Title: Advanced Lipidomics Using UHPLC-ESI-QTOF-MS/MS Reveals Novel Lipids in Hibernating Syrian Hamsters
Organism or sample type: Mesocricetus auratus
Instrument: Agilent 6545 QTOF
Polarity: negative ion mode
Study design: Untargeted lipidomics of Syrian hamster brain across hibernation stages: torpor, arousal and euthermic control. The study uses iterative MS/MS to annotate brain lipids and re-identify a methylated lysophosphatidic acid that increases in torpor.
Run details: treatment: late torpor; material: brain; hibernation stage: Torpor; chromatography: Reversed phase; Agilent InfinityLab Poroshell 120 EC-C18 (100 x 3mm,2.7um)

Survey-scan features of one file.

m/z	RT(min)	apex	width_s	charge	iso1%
910.626	11.42	2.7e3	5	1	54
878.632	11.42	1.8e3	5	-	-
867.605	11.42	8.4e2	9	-	-
527.446	11.42	8.2e2	43	-	-
978.641	11.43	3.1e3	6	1	59
723.577	11.43	2.5e3	9	1	58
253.216	11.43	1.4e3	29	-	-
1020.656	11.43	1.2e3	5	1	68
442.264	11.43	1.1e3	7	-	-
154.946	11.43	9.4e2	15	-	-
918.579	11.43	8.7e2	6	-	-
457.275	11.43	8.3e2	6	-	-
936.638	11.43	2.5e3	5	1	59
909.662	11.43	1.1e3	3	-	-
888.654	11.43	1.1e3	4	-	-
471.280	11.43	9.2e2	9	-	-
885.641	11.44	5.9e3	4	-	-
964.669	11.44	4.1e3	5	1	58
467.409	11.44	1.7e3	6	-	-
1046.672	11.44	1.3e3	4	1	69
299.257	11.44	1.1e3	32	-	-
905.652	11.44	1.0e3	9	-	-
303.231	11.45	1.6e3	5	-	-
914.602	11.45	1.1e3	5	1	74
920.640	11.45	8.7e2	8	-	-
656.581	11.46	1.5e3	5	1	42
393.317	11.46	1.3e3	25	-	-
839.637	11.46	1.1e3	5	-	-
1256.635	11.46	9.0e2	8	-	-
969.502	11.46	8.7e2	9	-	-
868.612	11.47	5.2e3	5	1	46
802.573	11.47	2.7e3	5	1	66
932.603	11.47	9.9e2	2	-	-
854.649	11.47	9.5e2	3	-	-
157.122	11.47	8.8e2	13	-	-
865.518	11.47	8.3e2	8	-	-
768.553	11.48	6.6e3	5	1	49
661.521	11.48	2.3e3	4	1	53
677.491	11.48	2.2e3	5	1	61
285.220	11.48	9.5e2	4	-	-
888.503	11.48	9.4e2	8	-	-
1174.633	11.48	2.7e3	10	-	-
922.658	11.48	2.2e3	6	-	-
850.556	11.48	1.4e3	5	1	53
886.579	11.48	1.3e3	7	1	53
823.582	11.49	2.3e3	9	-	-
525.466	11.49	2.2e3	4	1	39
905.582	11.49	1.6e3	19	-	-
773.583	11.49	1.5e3	5	1	41
866.649	11.49	1.2e3	4	1	61
780.634	11.50	5.9e3	5	1	52
988.636	11.50	4.8e3	4	1	63
843.630	11.50	4.2e3	3	-	-
932.645	11.50	3.0e3	4	1	59
1094.637	11.50	1.6e3	10	-	-
1040.579	11.50	1.3e3	5	-	-
829.594	11.50	1.0e3	8	-	-
1070.638	11.50	9.4e2	3	-	-
874.822	11.50	8.5e2	5	-	-
221.153	11.50	8.1e2	15	-	-
718.538	11.51	4.8e3	5	1	49
850.602	11.51	2.0e3	8	-	-
950.605	11.51	1.6e3	11	1	46
1582.178	11.51	1.6e3	4	1	95
772.585	11.51	1.5e3	5	-	-
871.622	11.51	1.2e3	14	-	-
923.662	11.51	1.1e3	6	-	-
383.173	11.51	1.1e3	13	-	-
1026.605	11.51	1.0e3	9	1	58
800.541	11.51	1.0e3	3	-	-
817.580	11.52	5.0e3	16	-	-
958.575	11.52	4.0e3	5	1	61
1634.230	11.52	2.9e3	5	1	98
824.578	11.52	1.9e3	10	1	53
636.557	11.52	9.3e2	3	-	-
879.550	11.52	8.6e2	5	-	-
822.580	11.53	5.1e3	5	-	-
904.578	11.53	2.6e3	14	-	-
1175.636	11.53	1.9e3	9	1	33
783.515	11.53	1.8e3	9	1	47
1041.581	11.53	8.4e2	3	-	-
878.637	11.53	4.4e3	4	1	52
738.596	11.53	1.7e3	15	-	-
683.525	11.53	1.3e3	7	1	65
1032.609	11.53	8.5e2	7	-	-
788.557	11.54	3.1e3	4	1	45
519.369	11.54	9.9e2	9	-	-
818.575	11.55	6.0e3	4	1	49
821.595	11.55	3.0e3	3	-	-
887.499	11.55	1.7e3	10	-	-
425.426	11.55	1.2e3	7	-	-
986.583	11.55	1.1e3	7	1	75
900.585	11.55	1.1e3	6	1	65
730.560	11.55	9.5e2	4	-	-
493.338	11.55	9.1e2	8	-	-
1013.603	11.56	1.0e3	2	1	64
799.594	11.57	2.8e3	4	1	57
951.677	11.57	1.3e3	5	-	-
869.672	11.58	4.6e3	3	1	51
1036.642	11.58	3.8e3	6	1	62
996.656	11.58	2.3e3	5	1	59
1118.644	11.58	1.6e3	4	1	69
936.634	11.58	1.5e3	4	-	-
294.179	11.58	1.1e3	34	-	-
1532.159	11.58	1.0e3	2	-	-
1056.899	11.58	9.9e2	2	-	-
353.212	11.58	8.5e2	12	-	-
886.623	11.58	5.7e3	4	1	48
854.631	11.58	2.4e3	5	1	71
713.534	11.58	1.4e3	3	-	-
1018.637	11.58	1.3e3	3	1	55
1518.191	11.58	1.2e3	2	1	105
689.555	11.58	1.0e3	14	-	-
341.269	11.58	9.9e2	50	-	-
751.560	11.59	4.2e3	7	-	-
829.565	11.59	2.9e3	3	1	42
932.613	11.59	2.3e3	5	1	59
1072.566	11.59	1.5e3	5	1	58
232.170	11.59	8.6e2	33	-	-
213.185	11.59	8.2e2	18	-	-
877.607	11.60	6.7e3	3	1	50
864.572	11.60	5.3e3	19	1	57
990.563	11.60	3.3e3	4	1	60
912.638	11.60	3.1e3	3	1	65
880.646	11.60	1.8e3	11	1	50
383.315	11.60	1.8e3	45	-	-
1022.672	11.60	1.5e3	9	1	51
487.254	11.60	1.5e3	20	-	-
802.513	11.60	1.1e3	4	-	-
1544.205	11.60	9.7e2	2	1	90
998.656	11.60	8.7e2	3	-	-
940.669	11.61	3.9e3	4	1	51
470.300	11.61	2.2e3	17	-	-
796.554	11.61	2.1e3	3	1	80
884.663	11.61	2.0e3	5	-	-
369.300	11.61	1.8e3	52	-	-
863.648	11.61	1.8e3	5	1	72
1054.645	11.61	1.7e3	3	1	58
709.561	11.61	1.5e3	13	1	51
958.626	11.61	1.2e3	3	1	82
962.652	11.61	8.2e2	3	-	-
737.592	11.62	3.2e3	12	-	-
566.549	11.62	2.7e3	4	1	42
681.536	11.62	2.3e3	16	1	35
966.633	11.62	1.7e3	5	1	72
906.678	11.62	1.1e3	3	-	-
1030.674	11.62	1.1e3	3	-	-
680.544	11.63	4.8e3	4	-	-
858.562	11.63	4.4e3	4	1	65
602.527	11.63	3.9e3	5	1	36
916.567	11.63	3.6e3	8	1	52
948.673	11.63	3.3e3	4	1	64
940.566	11.63	1.8e3	4	-	-
221.048	11.63	1.2e3	5	-	-
939.610	11.63	9.8e2	2	-	-
1022.568	11.63	8.9e2	2	-	-
934.576	11.63	6.9e3	5	1	58
1239.278	11.63	5.6e3	3	1	77
926.653	11.63	4.6e3	4	1	47
1237.279	11.63	3.5e3	3	1	112
150.009	11.63	2.5e3	3	-	-
1008.656	11.63	1.7e3	3	-	-
151.006	11.63	1.5e3	2	-	-
998.568	11.63	1.4e3	7	-	-
755.570	11.63	1.3e3	14	-	-
212.063	11.63	1.1e3	18	-	-
1016.578	11.64	2.9e3	5	1	55
898.626	11.64	2.6e3	3	-	-
849.626	11.65	7.1e3	4	1	34
551.483	11.65	6.0e3	4	1	49
822.564	11.65	4.3e3	3	1	60
1034.672	11.65	3.1e3	3	1	59
920.559	11.65	1.4e3	19	1	68
1057.657	11.65	1.4e3	2	-	-
856.648	11.65	1.4e3	3	-	-
975.651	11.65	1.3e3	3	-	-
1098.581	11.65	1.3e3	4	1	63
825.608	11.65	1.1e3	5	-	-
945.612	11.65	1.1e3	3	-	-
986.572	11.65	1.0e3	2	-	-
924.639	11.66	6.6e3	3	1	48
970.629	11.66	2.7e3	4	1	69
903.619	11.66	1.5e3	4	1	66
682.598	11.66	1.5e3	3	-	-
180.974	11.66	1.4e3	15	-	-
947.579	11.66	1.3e3	18	-	-
594.546	11.66	1.2e3	2	-	-
895.652	11.66	1.1e3	4	-	-
807.592	11.66	8.9e2	2	-	-
702.603	11.67	7.4e3	5	1	52
855.580	11.67	5.2e3	4	1	43
764.559	11.67	3.6e3	4	1	49
519.349	11.67	2.3e3	24	-	-
499.274	11.67	1.7e3	38	-	-
883.612	11.67	1.2e3	2	-	-
879.651	11.67	1.2e3	2	-	-
214.058	11.67	1.0e3	25	-	-
366.269	11.67	9.7e2	11	-	-
794.569	11.68	5.9e3	4	-	-
395.313	11.68	4.4e3	15	-	-
990.652	11.68	2.6e3	3	1	66
876.571	11.68	2.1e3	4	1	56
519.278	11.68	2.0e3	11	-	-
705.575	11.68	1.8e3	7	1	65
522.276	11.68	1.3e3	17	-	-
1028.579	11.68	1.3e3	20	-	-
670.598	11.68	5.7e3	4	1	43
901.662	11.68	3.6e3	5	1	59
708.613	11.68	2.3e3	4	1	51
673.572	11.68	2.0e3	4	-	-
179.055	11.68	2.0e3	2	-	-
253.079	11.68	1.7e3	9	-	-
653.497	11.68	1.2e3	14	-	-
838.556	11.69	3.2e3	22	-	-
983.663	11.69	1.8e3	4	-	-
724.580	11.69	1.6e3	33	-	-
142.019	11.69	1.6e3	14	-	-
836.554	11.69	1.6e3	3	-	-
938.654	11.69	1.2e3	4	-	-
923.656	11.69	8.7e2	6	-	-
213.185	11.69	8.4e2	3	-	-
827.624	11.70	6.4e3	5	1	51
213.058	11.70	6.0e3	24	-	-
884.684	11.70	4.6e3	4	1	53
887.657	11.70	3.8e3	4	1	58
578.550	11.70	3.6e3	3	1	50
863.684	11.70	3.0e3	4	1	52
946.575	11.70	2.4e3	18	-	-
639.520	11.70	1.8e3	5	1	63
966.685	11.70	1.7e3	4	1	63
447.269	11.70	1.5e3	12	-	-
116.972	11.70	1.3e3	13	-	-
945.688	11.70	1.2e3	2	-	-
242.175	11.70	9.6e2	41	-	-
692.545	11.71	6.9e3	3	1	44
860.637	11.71	6.6e3	4	-	-
470.279	11.71	6.1e3	11	-	-
269.247	11.71	4.3e3	400	-	-
305.022	11.71	3.9e3	13	-	-
425.362	11.71	3.8e3	30	1	32
916.618	11.71	3.6e3	4	1	62
888.590	11.71	3.1e3	4	1	53
397.331	11.71	3.1e3	27	1	31
347.010	11.71	2.9e3	12	-	-
830.598	11.71	2.2e3	4	1	55
889.696	11.71	2.1e3	3	1	59
158.974	11.71	2.1e3	13	-	-
1002.645	11.71	1.8e3	3	1	62
919.626	11.71	1.7e3	4	-	-
927.673	11.71	1.5e3	3	-	-
456.280	11.71	1.5e3	10	-	-
442.264	11.71	1.2e3	17	-	-
444.260	11.71	1.1e3	12	-	-
696.611	11.71	1.1e3	8	-	-
485.259	11.71	9.1e2	22	-	-
920.649	11.72	7.0e3	3	1	53
689.536	11.72	7.0e3	3	1	50
782.650	11.72	5.1e3	3	1	49
521.274	11.72	3.5e3	19	-	-
469.027	11.72	3.5e3	10	-	-
501.270	11.72	1.4e3	23	-	-
655.561	11.72	1.4e3	3	-	-
102.974	11.72	1.3e3	21	-	-
663.521	11.72	1.2e3	8	-	-
383.352	11.72	1.1e3	25	-	-
648.286	11.72	1.0e3	4	-	-
185.081	11.72	9.0e2	2	-	-
789.622	11.72	8.9e2	2	-	-
652.587	11.73	5.6e3	7	1	42
918.669	11.73	4.7e3	3	1	62
608.561	11.73	3.3e3	3	1	39
924.670	11.73	2.8e3	3	1	62
582.368	11.73	2.5e3	6	1	45
482.298	11.73	2.4e3	14	-	-
934.664	11.73	2.0e3	6	1	80
297.279	11.73	1.9e3	49	-	-
396.315	11.73	1.3e3	15	-	-
483.304	11.73	1.3e3	14	-	-
394.317	11.73	1.2e3	16	-	-
419.238	11.73	1.1e3	10	-	-
675.022	11.73	1.1e3	8	-	-
520.353	11.73	1.0e3	22	-	-
943.637	11.73	1.0e3	2	-	-
1006.678	11.73	9.7e2	2	-	-
518.384	11.73	9.6e2	5	-	-
796.585	11.73	7.3e3	4	1	55
836.657	11.73	6.2e3	3	1	51
974.656	11.73	5.8e3	3	1	56
387.025	11.73	5.0e3	11	-	-
441.262	11.73	3.8e3	16	-	-
703.570	11.73	3.7e3	6	1	60
968.596	11.73	3.5e3	5	1	74
659.480	11.73	3.4e3	3	1	47
511.016	11.73	3.1e3	8	-	-
439.378	11.73	3.0e3	30	1	33
593.019	11.73	2.5e3	7	-	-
671.557	11.73	2.4e3	3	1	54
668.584	11.73	2.4e3	3	1	48
1056.656	11.73	2.1e3	3	1	75
471.281	11.73	2.0e3	12	-	-
1050.598	11.73	1.7e3	5	1	52
429.013	11.73	1.6e3	10	-	-
644.538	11.73	1.6e3	2	-	-
1035.675	11.73	1.2e3	2	-	-
445.255	11.73	1.0e3	7	-	-
1132.602	11.73	9.5e2	3	-	-
455.277	11.74	4.4e3	11	-	-
443.259	11.74	3.2e3	15	-	-
723.576	11.74	2.5e3	15	-	-
411.347	11.74	2.4e3	33	-	-
878.586	11.74	2.3e3	4	1	43
457.276	11.74	1.8e3	10	-	-
143.990	11.74	1.4e3	9	-	-
555.348	11.74	1.3e3	11	-	-
489.251	11.74	1.3e3	16	-	-
633.365	11.74	1.1e3	9	-	-
393.170	11.74	1.0e3	5	-	-
421.202	11.74	9.8e2	6	-	-
183.004	11.74	9.6e2	6	-	-
793.559	11.75	5.9e3	3	-	-
766.574	11.75	2.5e3	6	1	56
871.575	11.75	2.2e3	3	1	61
601.342	11.75	1.6e3	44	1	63
899.605	11.75	1.4e3	3	-	-
700.481	11.75	1.3e3	23	-	-
939.674	11.75	1.3e3	3	-	-
102.931	11.75	1.2e3	14	-	-
694.600	11.75	1.1e3	2	-	-
960.588	11.75	1.0e3	4	-	-
665.534	11.75	9.5e2	6	-	-
834.562	11.76	3.4e3	4	1	43
936.674	11.76	2.3e3	3	1	57
829.657	11.76	1.7e3	4	-	-
132.922	11.76	1.1e3	18	-	-
299.026	11.76	9.5e2	3	-	-
794.650	11.77	5.0e3	3	1	60
836.535	11.77	4.1e3	3	1	55
833.631	11.77	2.3e3	3	-	-
1188.590	11.77	2.1e3	3	1	63
732.304	11.77	1.7e3	4	-	-
1558.154	11.77	1.7e3	2	-	-
918.539	11.77	1.7e3	3	1	66
565.438	11.77	1.6e3	3	-	-
710.323	11.77	1.6e3	3	-	-
568.299	11.77	1.5e3	4	-	-
628.319	11.77	1.5e3	4	-	-
678.602	11.77	1.5e3	4	-	-
869.614	11.77	1.2e3	3	-	-
306.217	11.77	1.1e3	24	-	-
926.619	11.77	1.1e3	2	-	-
294.179	11.77	9.9e2	8	-	-
468.412	11.77	9.8e2	6	-	-
713.432	11.77	9.4e2	5	-	-
911.662	11.77	8.1e2	2	-	-
819.576	11.78	7.2e3	3	-	-
904.654	11.78	5.7e3	3	1	53
1106.586	11.78	5.5e3	4	1	51
685.496	11.78	4.0e3	4	1	46
863.553	11.78	3.7e3	5	-	-
650.301	11.78	3.1e3	4	-	-
887.699	11.78	2.7e3	3	1	37
897.590	11.78	2.6e3	3	1	50
889.676	11.78	2.6e3	3	-	-
945.556	11.78	1.5e3	3	-	-
783.597	11.78	1.5e3	3	-	-
958.566	11.78	1.4e3	3	1	69
925.627	11.78	1.4e3	3	-	-
808.588	11.78	1.1e3	2	-	-
792.325	11.78	1.1e3	3	-	-
411.382	11.78	9.6e2	10	-	-
877.564	11.78	9.5e2	2	-	-
157.122	11.78	9.1e2	3	-	-
806.988	11.78	8.3e2	3	-	-
802.574	11.78	6.8e3	3	1	68
325.310	11.78	2.7e3	26	-	-
829.584	11.78	2.0e3	10	-	-
884.579	11.78	1.9e3	2	-	-
119.923	11.78	1.5e3	14	-	-
403.263	11.78	1.4e3	49	-	-
760.586	11.78	1.3e3	3	-	-
1000.539	11.78	1.3e3	2	-	-
423.297	11.78	1.1e3	11	-	-
814.306	11.78	1.1e3	3	-	-
970.718	11.79	3.3e3	3	1	57
667.562	11.79	3.0e3	2	-	-
699.478	11.79	2.4e3	24	-	-
784.547	11.79	2.1e3	2	-	-
808.665	11.79	1.9e3	3	1	60
312.298	11.79	1.7e3	29	-	-
693.578	11.79	1.3e3	2	-	-
640.544	11.79	1.1e3	2	-	-
121.028	11.79	1.0e3	8	-	-
983.016	11.80	2.9e3	13	-	-
407.187	11.80	1.2e3	16	-	-
944.697	11.80	1.0e3	5	-	-
923.668	11.80	9.8e2	3	-	-
703.507	11.81	6.7e3	2	1	45
1313.297	11.81	6.5e3	2	1	84
690.603	11.81	6.5e3	3	1	54
822.620	11.81	5.9e3	2	1	50
